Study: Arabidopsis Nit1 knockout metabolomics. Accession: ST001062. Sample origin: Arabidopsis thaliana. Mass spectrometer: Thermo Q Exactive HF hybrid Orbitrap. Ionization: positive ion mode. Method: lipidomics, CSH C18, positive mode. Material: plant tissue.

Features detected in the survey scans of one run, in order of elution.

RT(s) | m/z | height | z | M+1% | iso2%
270 | 726.5074 | 4.6e6 | 1 | 39 | 11
270 | 698.5012 | 2.1e6 | 1 | 42 | -
270 | 906.6172 | 1.9e6 | 1 | 46 | -
270 | 714.5512 | 1.1e6 | 1 | 53 | -
270 | 599.5043 | 1.0e6 | - | - | -
270 | 788.5457 | 9.3e5 | 1 | 48 | -
270 | 903.4897 | 6.5e5 | 1 | 72 | -
270 | 543.4932 | 5.3e5 | 1 | 56 | -
270 | 626.5364 | 5.2e5 | - | - | -
270 | 424.7940 | 2.5e6 | 2 | 54 | -
270 | 881.5232 | 1.5e6 | 1 | 62 | 36
270 | 970.6481 | 1.5e6 | 1 | 61 | -
270 | 214.1014 | 9.5e5 | - | - | -
270 | 191.1325 | 9.4e5 | - | - | -
270 | 143.8732 | 8.9e5 | - | - | -
270 | 191.1380 | 6.5e5 | - | - | -
270 | 143.8768 | 6.0e5 | - | - | -
270 | 791.5557 | 5.7e5 | - | - | -
271 | 786.5028 | 2.6e6 | 1 | 57 | 20
271 | 409.3831 | 5.5e5 | - | - | -
271 | 397.3469 | 4.4e6 | 1 | 27 | -
271 | 417.3368 | 2.3e6 | 1 | 30 | -
271 | 199.1888 | 1.9e6 | - | - | -
271 | 812.5814 | 1.4e6 | 1 | 48 | -
271 | 444.4201 | 1.1e6 | 1 | 41 | -
271 | 734.5801 | 1.0e6 | 1 | 41 | -
271 | 909.5013 | 9.9e5 | 1 | 65 | 31
271 | 429.3731 | 9.7e5 | 1 | 26 | -
271 | 806.5776 | 9.7e5 | 1 | 45 | 15
271 | 216.0951 | 9.0e5 | - | - | -
271 | 236.0741 | 7.9e5 | - | - | -
271 | 159.0305 | 7.7e5 | - | - | -
271 | 434.3633 | 7.0e5 | - | - | -
271 | 445.3681 | 6.7e5 | - | - | -
271 | 160.0229 | 5.4e5 | - | - | -
271 | 406.7941 | 5.3e5 | 2 | 62 | -
272 | 784.5560 | 4.1e6 | 1 | 54 | 11
272 | 861.5507 | 2.1e6 | 1 | 44 | -
272 | 938.5919 | 5.0e5 | - | - | -
272 | 780.5180 | 4.9e5 | - | - | -
272 | 796.5953 | 4.3e6 | 1 | 54 | 14
272 | 878.5772 | 3.7e6 | 1 | 51 | 20
272 | 806.5331 | 5.3e5 | - | - | -
273 | 214.0777 | 1.3e6 | - | - | -
273 | 217.0889 | 9.8e5 | - | - | -
273 | 403.7706 | 8.5e5 | 2 | 57 | -
273 | 774.5642 | 7.6e5 | - | - | -
273 | 337.2739 | 4.2e6 | 1 | 18 | -
273 | 309.2427 | 3.5e6 | 1 | 25 | -
273 | 563.4681 | 3.0e6 | 1 | 34 | -
273 | 718.5392 | 2.3e6 | 1 | 29 | -
273 | 751.5353 | 7.3e5 | - | - | -
273 | 810.5732 | 6.3e5 | - | - | -
273 | 571.4722 | 3.8e6 | 1 | 43 | -
273 | 192.1370 | 2.2e6 | - | - | -
273 | 756.1802 | 2.1e6 | - | - | -
273 | 192.1425 | 1.4e6 | - | - | -
273 | 192.3881 | 9.3e5 | - | - | -
274 | 184.0736 | 5.2e6 | - | - | -
274 | 189.6419 | 1.9e6 | - | - | -
274 | 311.2586 | 1.4e6 | - | - | -
274 | 762.3063 | 1.6e6 | - | - | -
276 | 313.2740 | 4.8e6 | 1 | 28 | -
276 | 573.4879 | 3.6e6 | 1 | 47 | -
276 | 233.1535 | 2.5e6 | - | - | -
276 | 233.1607 | 1.7e6 | - | - | -
276 | 783.1775 | 6.2e5 | - | - | -
277 | 233.4047 | 1.3e6 | - | - | -
277 | 261.2214 | 4.9e5 | - | - | -
277 | 215.0879 | 7.5e5 | - | - | -
277 | 786.5296 | 5.2e6 | 1 | 50 | -
277 | 804.5527 | 4.5e6 | 1 | 37 | -
277 | 937.5864 | 3.0e6 | 1 | 72 | -
278 | 891.5638 | 1.9e6 | - | - | -
278 | 589.5189 | 1.3e6 | - | - | -
279 | 339.2899 | 1.2e6 | - | - | -
279 | 570.5100 | 5.4e6 | 1 | 27 | -
279 | 826.5954 | 4.9e6 | 1 | 50 | -
279 | 806.5321 | 3.7e6 | 1 | 47 | -
279 | 413.8016 | 2.7e6 | - | - | -
279 | 750.5645 | 2.3e6 | 1 | 57 | -
279 | 963.6034 | 2.2e6 | 1 | 58 | -
279 | 780.5545 | 1.5e6 | - | - | -
279 | 892.5663 | 1.3e6 | - | - | -
279 | 689.4959 | 1.3e6 | - | - | -
279 | 153.8719 | 9.9e5 | - | - | -
279 | 153.8753 | 8.8e5 | - | - | -
279 | 794.1706 | 5.6e5 | - | - | -
279 | 198.8916 | 4.2e6 | - | - | -
279 | 777.5525 | 3.5e6 | 1 | 50 | -
279 | 821.5883 | 3.0e6 | - | - | -
279 | 198.8975 | 2.7e6 | - | - | -
279 | 304.2099 | 2.2e6 | - | - | -
279 | 601.4248 | 5.8e5 | - | - | -
280 | 137.3694 | 1.2e6 | - | - | -
280 | 184.6290 | 9.5e5 | - | - | -
280 | 137.3726 | 8.9e5 | - | - | -
280 | 632.5260 | 8.9e5 | - | - | -
281 | 823.6134 | 5.4e6 | 1 | 35 | -
281 | 743.4843 | 2.0e6 | - | - | -
281 | 186.1351 | 1.4e6 | - | - | -
281 | 919.5590 | 1.3e6 | - | - | -
281 | 186.1403 | 9.8e5 | - | - | -
281 | 179.1387 | 9.5e5 | - | - | -
281 | 601.5194 | 8.5e5 | - | - | -
281 | 179.1434 | 7.0e5 | - | - | -
281 | 536.5062 | 6.8e5 | - | - | -
281 | 186.3861 | 6.7e5 | - | - | -
281 | 933.5790 | 6.5e5 | - | - | -
282 | 790.5603 | 8.4e5 | - | - | -
282 | 187.0617 | 5.5e5 | - | - | -
282 | 726.5314 | 8.8e5 | - | - | -
282 | 233.1122 | 5.0e5 | - | - | -
282 | 214.1018 | 1.0e6 | - | - | -
282 | 920.6313 | 9.5e5 | - | - | -
282 | 874.6410 | 9.1e5 | - | - | -
282 | 781.5594 | 6.9e5 | - | - | -
283 | 736.4908 | 2.3e6 | 1 | 35 | -
283 | 792.5676 | 1.6e6 | - | - | -
283 | 769.5002 | 1.3e6 | - | - | -
283 | 681.4732 | 1.2e6 | 1 | 47 | -
283 | 864.6198 | 1.5e6 | 1 | 51 | -
284 | 178.6236 | 5.2e6 | - | - | -
284 | 573.4878 | 3.6e6 | 1 | 49 | -
284 | 178.6286 | 3.5e6 | 2 | 13 | -
284 | 178.8743 | 2.3e6 | - | - | -
284 | 178.8793 | 1.4e6 | - | - | -
284 | 202.1429 | 9.0e5 | - | - | -
284 | 191.1327 | 7.9e5 | - | - | -
284 | 944.6477 | 6.5e5 | - | - | -
284 | 304.2138 | 5.7e5 | - | - | -
284 | 179.1253 | 5.4e5 | - | - | -
284 | 202.1486 | 5.3e5 | - | - | -
284 | 191.1378 | 4.9e5 | - | - | -
284 | 143.8733 | 6.6e5 | - | - | -
285 | 185.1274 | 5.2e6 | 2 | 12 | -
285 | 569.4359 | 4.6e6 | 1 | 43 | -
285 | 185.1328 | 3.2e6 | - | - | -
285 | 754.5389 | 2.9e6 | 1 | 41 | -
285 | 599.5032 | 2.4e6 | 1 | 49 | -
285 | 185.3782 | 2.3e6 | - | - | -
285 | 185.3835 | 1.4e6 | - | - | -
285 | 740.1592 | 6.0e5 | - | - | -
285 | 643.5293 | 5.6e5 | - | - | -
285 | 644.5341 | 5.0e5 | - | - | -
286 | 706.5387 | 1.9e6 | 1 | 42 | -
286 | 860.6033 | 1.3e6 | 1 | 56 | -
286 | 759.5642 | 7.2e5 | - | - | -
286 | 854.5759 | 2.8e6 | 1 | 51 | -
286 | 578.5232 | 2.0e6 | 1 | 23 | -
286 | 989.6183 | 1.6e6 | 1 | 52 | -
286 | 837.5496 | 1.6e6 | 1 | 59 | -
286 | 131.1625 | 1.2e6 | - | - | -
286 | 641.5145 | 1.7e6 | 1 | 53 | -
286 | 159.0112 | 6.0e5 | - | - | -
287 | 762.5046 | 3.3e6 | 1 | 45 | -
287 | 903.5640 | 2.5e6 | 1 | 68 | -
287 | 923.5155 | 2.2e6 | 1 | 65 | 35
287 | 214.0776 | 1.2e6 | - | - | -
287 | 478.3897 | 8.2e5 | 1 | 37 | -
287 | 219.0477 | 6.8e5 | - | - | -
288 | 236.1679 | 1.6e6 | 1 | 11 | -
288 | 760.5948 | 1.6e6 | 1 | 49 | 7
288 | 461.3631 | 1.6e6 | 1 | 34 | -
288 | 216.0951 | 8.7e5 | - | - | -
288 | 937.5880 | 7.7e5 | 1 | 46 | -
288 | 324.2172 | 3.9e6 | - | - | -
288 | 395.3675 | 8.4e5 | 1 | 40 | -
288 | 187.0618 | 7.8e5 | - | - | -
288 | 338.3421 | 6.1e5 | - | - | -
289 | 909.5391 | 2.4e6 | 1 | 61 | 26
289 | 773.5182 | 1.9e6 | 1 | 51 | 10
289 | 799.5337 | 1.1e6 | 1 | 66 | 18
289 | 695.4641 | 8.2e5 | 1 | 36 | -
289 | 892.6075 | 7.8e5 | 1 | 67 | -
289 | 673.4810 | 7.2e5 | 1 | 41 | -
289 | 603.5000 | 6.7e5 | - | - | -
289 | 887.5700 | 6.6e5 | 1 | 62 | -
289 | 836.5562 | 6.4e5 | - | - | -
289 | 918.6237 | 5.7e5 | - | - | -
289 | 797.5189 | 5.7e5 | 1 | 38 | -
289 | 350.2546 | 5.4e5 | - | - | -
289 | 228.1052 | 5.3e5 | - | - | -
289 | 885.5478 | 5.3e5 | 1 | 49 | -
289 | 601.5199 | 5.0e5 | - | - | -
289 | 700.5735 | 5.2e6 | 1 | 48 | 14
289 | 722.5555 | 1.9e6 | 1 | 46 | 10
289 | 864.5885 | 1.6e6 | 1 | 47 | 17
289 | 603.5357 | 1.5e6 | 1 | 39 | -
289 | 301.1410 | 1.2e6 | - | - | -
289 | 880.5925 | 1.2e6 | 1 | 42 | -
289 | 366.2642 | 1.2e6 | 1 | 27 | -
289 | 883.5380 | 1.1e6 | - | - | -
289 | 436.3425 | 1.1e6 | - | - | -
289 | 156.1133 | 8.4e5 | - | - | -
289 | 824.5799 | 7.3e5 | 1 | 25 | -
289 | 199.1887 | 1.7e6 | - | - | -
289 | 214.0804 | 1.3e6 | - | - | -
289 | 724.4896 | 8.6e5 | 1 | 45 | -
289 | 200.0739 | 6.5e5 | - | - | -
290 | 141.0005 | 3.8e6 | 1 | 7 | 6
290 | 214.0742 | 5.4e5 | - | - | -
290 | 749.5182 | 1.1e6 | 1 | 47 | -
290 | 732.6322 | 6.3e5 | 1 | 47 | -
291 | 884.5410 | 7.8e5 | - | - | -
291 | 206.0896 | 7.9e5 | - | - | -
291 | 159.0305 | 7.2e5 | - | - | -
291 | 443.4098 | 5.0e5 | - | - | -
292 | 745.5002 | 4.8e6 | 1 | 42 | -
292 | 792.5560 | 1.5e6 | 1 | 54 | -
292 | 913.5877 | 1.3e6 | - | - | -
292 | 192.6391 | 7.8e5 | - | - | -
292 | 944.6466 | 6.0e5 | 1 | 46 | -
293 | 766.5379 | 4.9e6 | 1 | 48 | -
293 | 613.2664 | 3.7e6 | 1 | 34 | 8
293 | 194.1542 | 1.7e6 | - | - | -
293 | 908.6319 | 1.2e6 | 1 | 70 | 25
293 | 951.6017 | 4.7e6 | 1 | 57 | 22
293 | 891.5640 | 3.4e6 | 1 | 67 | 23
293 | 869.5430 | 9.6e5 | 1 | 65 | 50
293 | 838.5962 | 6.2e5 | 1 | 72 | -
293 | 914.5901 | 6.0e5 | - | - | -
293 | 425.8018 | 2.7e6 | 2 | 57 | -
293 | 604.4952 | 2.0e6 | 1 | 29 | -
293 | 183.1353 | 9.6e5 | - | - | -
293 | 183.1406 | 6.3e5 | - | - | -
293 | 416.3648 | 5.7e5 | 1 | 38 | -
294 | 863.5652 | 3.3e6 | 1 | 47 | 14
294 | 885.5486 | 1.3e6 | 1 | 47 | -
294 | 300.1448 | 1.1e6 | - | - | -
294 | 325.2208 | 9.8e5 | - | - | -
294 | 242.1209 | 5.8e5 | - | - | -
294 | 247.1668 | 4.9e5 | - | - | -
294 | 232.1198 | 1.3e6 | - | - | -
294 | 429.3732 | 6.5e5 | 1 | 41 | -
294 | 392.7785 | 5.8e5 | 2 | 49 | -
294 | 800.6558 | 5.4e5 | 1 | 57 | -
294 | 765.6186 | 1.0e6 | 1 | 73 | -
294 | 816.6509 | 8.4e5 | 1 | 67 | -
294 | 901.5485 | 5.8e5 | 1 | 76 | -
294 | 187.0577 | 5.1e5 | - | - | -
295 | 794.5917 | 5.0e6 | 1 | 46 | -
295 | 808.5939 | 4.9e6 | 1 | 52 | 27
295 | 786.5733 | 3.8e6 | 1 | 47 | 13
295 | 808.5490 | 2.4e6 | 1 | 63 | 18
295 | 747.6082 | 2.4e6 | 1 | 55 | 25
295 | 728.5242 | 2.2e6 | - | - | -
295 | 784.5482 | 9.8e5 | 1 | 51 | -
295 | 972.6627 | 8.1e5 | 1 | 63 | -
295 | 836.6336 | 8.1e5 | - | - | -
295 | 813.5490 | 6.6e5 | 1 | 60 | -
295 | 920.5621 | 6.5e5 | - | - | -
295 | 209.0811 | 5.5e5 | - | - | -
295 | 765.5363 | 5.3e5 | - | - | -
295 | 601.4255 | 5.0e5 | - | - | -
295 | 744.5638 | 5.4e6 | 1 | 45 | 11
295 | 740.5211 | 7.4e5 | - | - | -
295 | 572.5255 | 6.9e5 | - | - | -
295 | 629.5154 | 6.8e5 | - | - | -
295 | 144.3772 | 6.5e5 | - | - | -
295 | 775.5347 | 5.2e5 | 1 | 71 | -
296 | 404.7782 | 2.6e6 | 2 | 51 | -
296 | 903.5632 | 1.3e6 | 1 | 56 | -
296 | 217.0889 | 1.0e6 | - | - | -
296 | 466.5353 | 1.4e6 | - | - | -
297 | 769.5657 | 2.4e6 | - | - | -
297 | 752.5461 | 2.2e6 | - | - | -
297 | 564.5061 | 1.3e6 | - | - | -
297 | 563.5036 | 2.0e6 | - | - | -
297 | 184.0735 | 4.7e6 | - | - | -
297 | 759.9622 | 1.3e6 | - | - | -
297 | 124.9999 | 1.2e6 | - | - | -
298 | 190.1403 | 3.2e6 | - | - | -
298 | 311.2584 | 2.7e6 | - | - | -
298 | 190.1458 | 2.1e6 | - | - | -
298 | 304.2113 | 2.0e6 | - | - | -
298 | 758.1916 | 2.5e6 | 1 | 52 | -
298 | 938.6614 | 1.3e6 | - | - | -
299 | 764.3392 | 1.9e6 | - | - | -
299 | 752.8669 | 1.9e6 | - | - | -
299 | 233.6576 | 1.8e6 | - | - | -
299 | 233.9151 | 5.7e5 | - | - | -
300 | 233.6642 | 8.4e5 | - | - | -
300 | 215.0881 | 8.0e5 | - | - | -
300 | 233.9088 | 7.5e5 | - | - | -
300 | 593.5144 | 3.3e6 | 1 | 41 | -
300 | 776.3397 | 9.5e5 | - | - | -
300 | 263.2372 | 9.4e5 | - | - | -
300 | 573.4880 | 3.9e6 | 1 | 40 | -
300 | 309.2427 | 1.8e6 | - | - | -
300 | 887.4950 | 1.2e6 | 1 | 74 | -
301 | 339.2897 | 1.9e6 | - | - | -
301 | 747.6087 | 9.8e5 | - | - | -
301 | 900.6330 | 8.3e5 | - | - | -
301 | 719.5913 | 1.7e6 | - | - | -
301 | 924.5212 | 1.0e6 | - | - | -
301 | 939.5137 | 8.0e5 | 1 | 60 | -
302 | 536.1658 | 4.0e6 | 1 | 42 | 31
302 | 785.6975 | 1.1e6 | - | - | -
302 | 192.8923 | 7.3e5 | - | - | -
302 | 795.5779 | 6.1e5 | - | - | -
302 | 791.5061 | 6.0e5 | - | - | -
302 | 808.5469 | 4.9e6 | 1 | 51 | 14
302 | 196.3936 | 4.8e6 | - | - | -
302 | 196.3995 | 3.0e6 | - | - | -
302 | 192.6412 | 1.6e6 | - | - | -
302 | 196.6444 | 1.2e6 | - | - | -
302 | 404.7786 | 1.2e6 | 2 | 46 | -
302 | 383.3679 | 1.1e6 | - | - | -
302 | 192.8972 | 5.1e5 | - | - | -
303 | 335.2584 | 4.4e6 | 1 | 22 | -
303 | 961.6666 | 3.5e6 | - | - | -
303 | 691.5108 | 3.0e6 | - | - | -
303 | 720.5549 | 1.9e6 | 1 | 34 | -
303 | 923.5177 | 1.4e6 | - | - | -
303 | 753.5524 | 1.1e6 | - | - | -
303 | 784.1945 | 1.1e6 | - | - | -
303 | 192.6467 | 1.0e6 | - | - | -
303 | 814.5601 | 7.0e5 | - | - | -
303 | 688.4913 | 6.9e5 | - | - | -
303 | 261.2216 | 6.3e5 | - | - | -
303 | 608.5268 | 6.2e5 | - | - | -
303 | 754.5378 | 1.4e6 | 1 | 78 | -
303 | 760.2021 | 7.9e5 | 1 | 66 | -
304 | 444.4207 | 5.9e5 | - | - | -
304 | 909.5388 | 3.7e6 | 1 | 62 | 33
304 | 599.5041 | 2.7e6 | 1 | 51 | -
304 | 199.1448 | 1.5e6 | - | - | -
304 | 962.6693 | 1.0e6 | - | - | -
304 | 199.1507 | 9.6e5 | - | - | -
304 | 300.1449 | 8.7e5 | - | - | -
304 | 714.5081 | 8.7e5 | 1 | 43 | -
304 | 692.5152 | 8.5e5 | - | - | -
304 | 840.6131 | 8.0e5 | - | - | -
304 | 199.3958 | 7.3e5 | - | - | -
304 | 825.7482 | 5.7e5 | - | - | -
304 | 925.5331 | 4.7e6 | 1 | 79 | 34
304 | 792.5760 | 3.0e6 | 1 | 33 | 14
304 | 603.5353 | 2.3e6 | 1 | 40 | -
304 | 903.5642 | 1.9e6 | 1 | 58 | 21
304 | 965.6188 | 1.3e6 | - | - | -
304 | 615.2454 | 1.2e6 | 1 | 52 | 35
304 | 908.5255 | 7.7e5 | - | - | -
304 | 907.5192 | 7.7e5 | - | - | -
304 | 906.5101 | 7.0e5 | - | - | -
304 | 764.5381 | 6.9e5 | - | - | -
305 | 324.2173 | 4.3e6 | 1 | 23 | -
305 | 824.6264 | 2.9e6 | 1 | 52 | 15
305 | 301.1412 | 7.5e5 | - | - | -
305 | 779.5681 | 5.2e5 | - | - | -
305 | 339.2898 | 1.4e6 | - | - | -
305 | 236.1679 | 1.3e6 | - | - | -
305 | 436.3428 | 1.1e6 | - | - | -
305 | 156.1133 | 8.2e5 | - | - | -
305 | 350.2547 | 5.4e5 | - | - | -
306 | 817.5234 | 1.3e6 | 1 | 46 | -
306 | 214.1015 | 9.4e5 | - | - | -
306 | 187.0618 | 5.9e5 | - | - | -
306 | 738.5052 | 4.0e6 | 1 | 44 | -
306 | 366.2643 | 1.2e6 | 1 | 26 | -
306 | 823.6046 | 9.9e5 | - | - | -
306 | 586.4392 | 9.5e5 | - | - | -
306 | 587.4424 | 5.9e5 | - | - | -
307 | 872.6393 | 1.7e6 | 1 | 63 | -
307 | 924.2698 | 7.9e5 | - | - | -
308 | 803.6285 | 7.2e5 | - | - | -
308 | 202.6468 | 5.7e5 | - | - | -
308 | 730.5391 | 5.1e6 | 1 | 44 | -
308 | 179.1326 | 4.9e6 | - | - | -
308 | 179.3782 | 3.3e6 | - | - | -
308 | 179.3832 | 2.1e6 | - | - | -
308 | 717.4519 | 1.9e6 | - | - | -
308 | 179.6290 | 7.0e5 | - | - | -
308 | 716.1640 | 6.6e5 | - | - | -
308 | 732.5542 | 4.2e6 | 1 | 44 | 7
309 | 413.8019 | 7.8e5 | - | - | -
309 | 923.5180 | 3.5e6 | 1 | 67 | 39
309 | 554.5153 | 1.8e6 | 1 | 37 | -
310 | 196.1487 | 4.4e6 | 2 | 12 | -
310 | 196.3936 | 3.1e6 | - | - | -
310 | 196.3995 | 2.1e6 | - | - | -
310 | 184.0735 | 1.0e6 | - | - | -
310 | 304.2130 | 9.6e5 | - | - | -
310 | 214.1016 | 1.1e6 | - | - | -
311 | 895.5226 | 1.0e6 | 1 | 82 | -
311 | 784.1886 | 7.1e5 | - | - | -
311 | 922.6422 | 6.5e5 | - | - | -
311 | 547.4001 | 6.1e5 | - | - | -
311 | 926.5211 | 5.3e5 | - | - | -
311 | 786.5068 | 4.9e5 | - | - | -
311 | 462.3948 | 7.6e5 | - | - | -
311 | 840.5872 | 5.1e6 | 1 | 59 | 19
311 | 619.5304 | 4.6e6 | 1 | 47 | 14
311 | 806.5676 | 4.5e6 | 1 | 44 | -
311 | 756.5545 | 1.4e6 | 1 | 56 | -
311 | 601.5192 | 1.3e6 | 1 | 56 | -
311 | 335.2584 | 1.1e6 | - | - | -
311 | 185.6313 | 1.0e6 | - | - | -
311 | 393.2798 | 6.0e5 | - | - | -
311 | 240.1614 | 5.2e5 | - | - | -
